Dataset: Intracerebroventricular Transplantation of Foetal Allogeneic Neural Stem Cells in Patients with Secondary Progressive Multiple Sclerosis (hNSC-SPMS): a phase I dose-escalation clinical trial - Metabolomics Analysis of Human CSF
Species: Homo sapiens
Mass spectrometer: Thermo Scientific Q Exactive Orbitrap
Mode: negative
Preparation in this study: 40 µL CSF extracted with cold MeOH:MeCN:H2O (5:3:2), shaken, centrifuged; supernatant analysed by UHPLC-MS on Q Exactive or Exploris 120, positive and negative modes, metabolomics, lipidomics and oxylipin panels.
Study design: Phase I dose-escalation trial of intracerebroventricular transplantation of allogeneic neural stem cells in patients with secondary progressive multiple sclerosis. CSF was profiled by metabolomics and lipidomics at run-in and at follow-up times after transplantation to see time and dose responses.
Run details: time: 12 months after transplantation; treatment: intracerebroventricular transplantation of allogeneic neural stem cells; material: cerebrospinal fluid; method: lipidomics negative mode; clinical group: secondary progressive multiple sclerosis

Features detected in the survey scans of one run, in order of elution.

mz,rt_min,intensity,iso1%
151.005,2.56,7.9e5,-
222.678,2.56,5.5e5,-
816.180,2.56,4.8e5,79
815.180,2.56,4.7e5,-
611.133,2.56,4.4e5,-
253.217,2.56,4.3e5,-
431.033,2.56,3.7e5,-
361.260,2.56,3.1e5,-
524.112,2.56,2.3e5,-
683.173,2.56,2.2e5,-
206.996,2.56,1.9e5,-
238.671,2.56,1.8e5,-
302.005,2.56,1.7e5,-
223.376,2.58,6.8e5,-
545.118,2.58,1.6e5,-
373.045,2.59,4.1e6,23
301.006,2.59,3.6e5,-
745.388,2.59,2.3e5,-
460.092,2.59,2.0e5,-
507.031,2.59,1.3e5,-
283.264,2.61,5.8e6,19
655.159,2.61,8.6e5,65
645.130,2.61,4.5e5,-
647.129,2.61,3.0e5,41
303.233,2.61,2.2e5,-
343.053,2.61,1.9e5,-
746.389,2.61,1.8e5,-
228.966,2.61,1.3e5,-
225.007,2.62,9.4e5,-
387.097,2.63,7.6e5,30
241.217,2.63,3.3e5,17
475.131,2.63,1.2e5,-
447.064,2.64,1.5e6,38
279.233,2.64,1.4e6,20
507.086,2.64,4.5e5,48
141.016,2.64,1.6e5,-
493.069,2.64,1.5e5,-
597.080,2.66,2.6e5,-
158.974,2.67,3.5e5,-
449.044,2.68,7.3e6,34
575.070,2.68,8.6e5,43
602.089,2.68,6.6e5,51
357.014,2.68,4.7e5,-
893.156,2.68,1.3e5,85
699.077,2.68,1.3e5,-
623.126,2.69,2.4e5,51
437.026,2.69,1.7e5,-
453.038,2.69,1.5e5,-
582.379,2.69,1.4e5,-
1002.217,2.69,1.2e5,-
999.257,2.70,2.0e5,-
595.156,2.70,1.5e5,-
598.081,2.70,1.3e5,-
377.004,2.72,1.3e6,21
695.312,2.72,9.2e5,49
509.064,2.72,4.6e5,33
304.965,2.72,4.4e5,-
347.011,2.72,2.6e5,-
604.087,2.72,2.4e5,-
420.052,2.72,1.7e5,-
997.259,2.72,1.7e5,90
615.131,2.72,1.4e5,-
314.078,2.74,5.8e6,-
311.099,2.74,1.6e6,-
150.008,2.74,8.1e5,-
581.140,2.74,7.9e5,58
571.112,2.74,6.5e5,43
135.047,2.74,3.3e5,-
243.053,2.74,3.1e5,-
536.135,2.74,2.5e5,-
222.934,2.74,1.9e5,-
301.041,2.74,1.9e5,-
696.166,2.74,1.2e5,-
313.079,2.75,2.8e7,-
297.047,2.75,2.0e7,-
255.233,2.75,1.4e7,18
315.075,2.75,3.9e6,13
298.046,2.75,3.8e6,7
299.044,2.75,2.6e6,-
717.357,2.75,4.3e5,66
300.026,2.75,4.1e5,-
395.069,2.75,3.9e5,31
312.099,2.75,3.0e5,-
729.178,2.75,2.8e5,-
719.150,2.75,2.8e5,-
730.178,2.75,2.5e5,-
337.236,2.75,2.2e5,-
721.147,2.75,2.0e5,-
223.120,2.75,1.9e5,-
221.049,2.75,1.7e5,-
746.169,2.75,1.6e5,-
358.014,2.75,1.5e5,-
755.133,2.75,1.5e5,-
159.946,2.75,1.5e5,-
359.011,2.75,1.5e5,-
791.375,2.75,1.2e5,-
655.068,2.75,1.2e5,-
223.376,2.77,7.7e5,-
509.010,2.77,3.9e5,43
432.033,2.77,1.2e5,-
599.060,2.79,1.4e6,57
635.037,2.79,1.0e6,59
222.683,2.79,4.0e5,-
158.974,2.79,3.9e5,-
662.056,2.79,3.6e5,51
759.043,2.79,2.1e5,77
1137.220,2.79,1.7e5,-
683.093,2.79,1.6e5,-
1063.182,2.79,1.2e5,-
389.291,2.79,1.8e6,26
463.061,2.79,8.0e5,41
301.023,2.79,2.7e5,-
281.249,2.80,5.4e6,18
743.373,2.80,2.6e5,-
311.296,2.80,1.2e5,-
523.061,2.82,5.0e5,45
299.027,2.83,2.3e6,-
389.309,2.83,2.9e5,-
598.101,2.83,1.5e5,-
983.206,2.83,1.3e5,-
150.008,2.84,6.8e5,-
158.974,2.84,2.9e5,-
613.076,2.84,1.2e5,-
985.206,2.85,1.3e5,-
269.249,2.86,2.3e5,-
833.190,2.87,5.0e5,-
339.002,2.87,2.5e5,-
461.116,2.89,4.1e8,43
923.240,2.89,4.3e7,86
521.137,2.89,2.5e7,40
389.077,2.89,1.5e7,29
465.110,2.89,8.5e6,24
507.121,2.89,8.0e6,43
371.066,2.89,4.3e6,25
593.123,2.89,4.0e6,51
743.140,2.89,2.8e6,-
497.093,2.89,2.1e6,37
815.180,2.89,1.6e6,69
543.121,2.89,1.1e6,35
683.173,2.89,8.3e5,50
525.132,2.89,6.7e5,23
317.037,2.89,5.6e5,-
581.050,2.89,4.9e5,-
834.190,2.89,4.7e5,-
835.188,2.89,4.2e5,54
431.124,2.89,4.0e5,44
747.138,2.89,3.9e5,29
1133.224,2.89,3.7e5,104
905.228,2.89,3.3e5,62
529.104,2.89,3.1e5,-
461.390,2.89,3.1e5,-
431.086,2.89,3.1e5,-
281.016,2.89,2.1e5,-
653.089,2.89,2.1e5,-
755.131,2.89,1.9e5,-
537.133,2.89,1.7e5,-
460.835,2.89,1.4e5,-
506.051,2.89,1.4e5,-
460.847,2.89,1.3e5,-
551.147,2.89,1.3e5,-
315.059,2.90,4.2e5,-
736.093,2.90,2.0e5,45
583.049,2.90,2.0e5,-
504.122,2.90,1.9e5,-
658.158,2.90,1.8e5,-
672.148,2.90,1.8e5,-
393.070,2.90,1.7e5,-
654.091,2.90,1.4e5,-
338.991,2.90,1.3e5,-
150.008,2.91,1.0e6,4
224.031,2.91,9.1e5,-
645.130,2.91,4.6e5,-
158.974,2.91,3.3e5,-
135.048,2.91,2.9e5,-
359.084,2.91,2.4e5,-
317.072,2.92,2.1e5,-
242.176,2.92,1.2e5,-
655.159,2.93,9.3e5,61
460.075,2.93,2.8e5,-
135.047,2.93,2.3e5,-
999.258,2.93,1.8e5,57
1073.257,2.94,6.7e5,85
997.259,2.94,2.0e5,-
659.027,2.94,1.2e5,-
475.131,2.96,2.8e5,46
745.388,2.96,2.7e5,58
283.264,2.97,9.8e6,20
732.068,2.97,2.4e5,-
365.267,2.97,2.0e5,31
417.323,2.98,2.3e5,27
641.107,3.00,1.2e5,-
253.075,3.01,1.7e5,-
647.110,3.02,2.3e6,56
674.129,3.02,1.3e6,61
535.135,3.02,4.2e5,-
695.166,3.02,3.7e5,50
581.139,3.02,3.5e5,41
595.155,3.02,3.0e5,49
347.011,3.02,2.8e5,24
521.083,3.03,4.8e7,50
445.085,3.03,9.6e6,39
449.044,3.03,3.8e6,33
611.133,3.03,3.3e6,53
581.104,3.03,2.3e6,48
491.091,3.03,1.6e6,40
377.004,3.03,1.0e6,29
1223.274,3.03,8.5e5,122
419.051,3.03,6.4e5,28
509.065,3.03,4.2e5,41
304.965,3.03,3.5e5,-
603.087,3.03,2.8e5,52
655.123,3.03,2.2e5,63
589.071,3.03,1.5e5,47
551.111,3.03,1.3e5,34
522.328,3.03,1.3e5,52
729.178,3.04,1.3e6,66
387.098,3.04,6.0e5,-
719.150,3.04,3.8e5,74
657.140,3.04,2.2e5,54
746.169,3.04,2.0e5,-
744.192,3.04,1.8e5,59
747.170,3.04,1.7e5,54
723.148,3.04,1.4e5,29
733.066,3.05,2.1e5,35
671.100,3.06,5.8e6,62
731.067,3.06,3.8e5,-
1283.241,3.06,2.3e5,119
582.051,3.06,2.2e5,-
490.998,3.06,1.6e5,41
707.077,3.07,1.0e6,57
734.096,3.07,5.0e5,57
821.117,3.07,1.5e5,75
683.173,3.08,1.9e5,58
519.104,3.08,5.4e5,45
669.120,3.10,4.8e5,53
158.975,3.11,2.5e5,-
685.116,3.11,1.3e5,-
595.102,3.13,2.3e6,52
505.051,3.13,3.4e5,-
667.142,3.13,1.4e5,52
535.099,3.15,9.1e5,48
803.198,3.15,3.6e5,80
820.188,3.15,2.0e5,67
793.170,3.15,1.8e5,76
311.296,3.15,1.8e5,22
579.071,3.16,1.3e5,44
797.128,3.17,1.7e5,62
789.146,3.21,1.6e5,72
803.161,3.21,1.5e5,69
744.141,3.24,1.9e6,-
745.140,3.24,1.5e6,46
806.136,3.24,1.6e5,71
893.158,3.25,3.0e5,74
803.107,3.25,2.0e5,75
533.156,3.25,1.4e5,44
743.192,3.29,2.9e5,67
729.179,3.30,2.0e5,62
593.123,3.33,3.4e6,57
683.174,3.33,3.4e5,58
719.150,3.33,1.5e5,70
746.170,3.33,1.4e5,72
816.578,3.38,2.2e5,48
519.391,3.46,1.2e5,36
533.407,3.49,2.2e5,37
473.386,3.49,1.6e5,-
677.551,3.75,1.4e5,49
687.580,3.76,2.2e5,52
641.573,3.76,1.5e5,53
702.598,3.76,2.9e5,35
701.595,3.79,5.7e5,-
785.671,3.89,1.3e5,-
209.949,4.34,1.3e6,13
389.310,4.34,4.2e5,-
287.995,4.38,1.6e5,-
182.930,4.38,1.5e5,-
421.188,4.41,1.8e5,-
211.946,4.42,2.0e5,-
435.203,4.47,6.7e5,-
477.250,4.47,2.0e5,-
411.159,4.47,1.8e5,-
525.250,4.49,1.6e5,-
436.206,4.55,1.7e5,-
217.003,4.71,6.9e5,6
202.987,4.71,1.7e5,6
201.025,4.71,1.9e6,10
187.009,4.71,3.9e5,-
236.992,4.72,2.0e5,-
521.083,4.81,1.8e5,46
